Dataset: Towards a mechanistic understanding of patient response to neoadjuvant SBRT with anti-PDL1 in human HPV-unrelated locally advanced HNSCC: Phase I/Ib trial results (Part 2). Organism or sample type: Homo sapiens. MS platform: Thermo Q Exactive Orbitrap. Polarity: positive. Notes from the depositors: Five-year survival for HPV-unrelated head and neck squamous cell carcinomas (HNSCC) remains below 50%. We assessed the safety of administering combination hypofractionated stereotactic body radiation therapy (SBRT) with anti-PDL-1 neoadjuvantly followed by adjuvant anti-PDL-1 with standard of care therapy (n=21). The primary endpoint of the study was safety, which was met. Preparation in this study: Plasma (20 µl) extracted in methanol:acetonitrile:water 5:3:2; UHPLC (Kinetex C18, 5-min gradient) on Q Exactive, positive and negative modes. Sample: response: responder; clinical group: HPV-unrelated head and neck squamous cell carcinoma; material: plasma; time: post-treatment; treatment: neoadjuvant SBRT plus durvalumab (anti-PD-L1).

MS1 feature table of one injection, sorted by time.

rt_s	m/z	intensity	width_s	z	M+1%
41	124.036	1.7e5	3	-	-
41	157.097	1.7e5	2	-	-
41	899.260	1.6e5	1	-	-
41	478.206	1.6e5	1	-	-
41	375.993	1.5e5	2	-	-
41	162.050	1.5e5	2	-	-
41	219.097	1.5e5	2	-	-
41	152.071	1.4e5	1	-	-
41	258.979	1.4e5	2	-	-
41	101.060	1.0e5	4	-	-
41	115.075	8.9e4	5	-	-
41	195.123	3.4e5	2	-	-
41	173.078	3.1e5	1	-	-
41	226.128	3.1e5	1	-	-
41	81.521	3.0e5	3	-	-
41	245.077	3.0e5	1	-	-
41	252.971	2.4e5	2	-	-
41	227.102	2.2e5	2	-	-
41	181.072	2.1e5	3	-	-
41	389.987	2.1e5	2	-	-
41	120.966	1.5e5	2	-	-
41	224.128	1.3e5	1	-	-
41	156.990	7.2e4	2	-	-
41	141.091	6.7e4	7	-	-
42	135.003	3.3e5	2	-	-
42	134.045	2.5e5	3	-	-
42	181.026	1.7e5	2	-	-
42	124.087	1.2e5	6	-	-
42	159.092	1.2e5	2	-	-
42	213.147	1.1e5	3	-	-
42	187.096	1.1e5	3	-	-
42	111.519	3.1e5	3	-	-
42	94.045	2.7e5	9	-	-
42	184.986	2.6e5	2	-	-
42	140.986	2.3e5	2	-	-
42	103.050	1.6e5	6	-	-
42	171.076	1.5e5	4	-	-
42	171.100	1.3e5	8	-	-
42	175.955	1.1e5	1	-	-
42	84.057	8.9e4	3	-	-
42	201.087	8.3e4	6	-	-
42	457.020	3.7e5	3	-	-
42	239.149	3.3e5	4	-	-
42	111.039	3.0e5	9	-	-
42	383.964	2.2e5	6	-	-
42	151.035	2.2e5	3	-	-
42	275.109	1.9e5	3	-	-
42	158.922	1.7e5	4	-	-
42	472.994	1.5e5	4	-	-
42	97.991	1.4e5	4	-	-
42	211.069	1.4e5	2	-	-
42	305.156	1.3e5	4	-	-
42	405.965	1.2e5	3	-	-
42	218.984	1.1e5	2	-	-
42	256.175	1.0e5	3	-	-
42	206.138	9.9e4	3	-	-
42	451.012	9.8e4	3	-	-
42	365.995	8.3e4	2	-	-
42	419.942	7.3e4	3	-	-
42	570.037	6.8e4	1	-	-
43	191.102	2.2e5	10	-	-
43	405.946	2.2e5	2	-	-
43	682.064	2.2e5	5	-	-
43	339.037	1.8e5	6	-	-
43	385.991	1.4e5	7	-	-
43	376.020	1.4e5	2	-	-
43	324.001	1.1e5	6	-	-
43	711.071	9.1e4	1	-	-
43	198.010	8.8e4	4	-	-
43	377.016	7.9e4	2	-	-
43	208.039	5.6e4	7	-	-
43	184.073	5.3e4	2	-	-
43	696.059	6.9e4	5	-	-
43	333.059	1.3e5	4	-	-
43	921.241	1.0e5	5	-	-
43	85.078	7.8e4	4	-	-
43	187.126	6.9e4	1	-	-
43	944.227	5.5e4	2	-	-
44	210.127	1.7e5	8	-	-
44	175.511	1.4e5	6	-	-
44	451.167	7.3e4	4	-	-
44	159.113	5.9e4	4	-	-
44	87.044	4.1e4	4	-	-
44	127.075	3.7e4	2	-	-
44	73.065	3.5e4	2	-	-
44	124.037	1.6e5	2	-	-
44	283.175	1.2e5	3	-	-
44	392.983	9.9e4	6	-	-
44	98.060	8.6e4	2	-	-
44	75.080	8.5e4	4	-	-
44	332.048	7.4e4	10	-	-
44	130.123	4.8e4	4	-	-
45	118.050	6.7e4	2	-	-
45	158.154	6.2e4	5	-	-
45	89.079	4.7e4	3	-	-
45	104.053	4.4e4	2	-	-
45	122.060	3.5e4	2	-	-
45	372.994	1.2e5	6	-	-
45	465.968	1.1e5	3	-	-
45	155.154	5.9e4	4	-	-
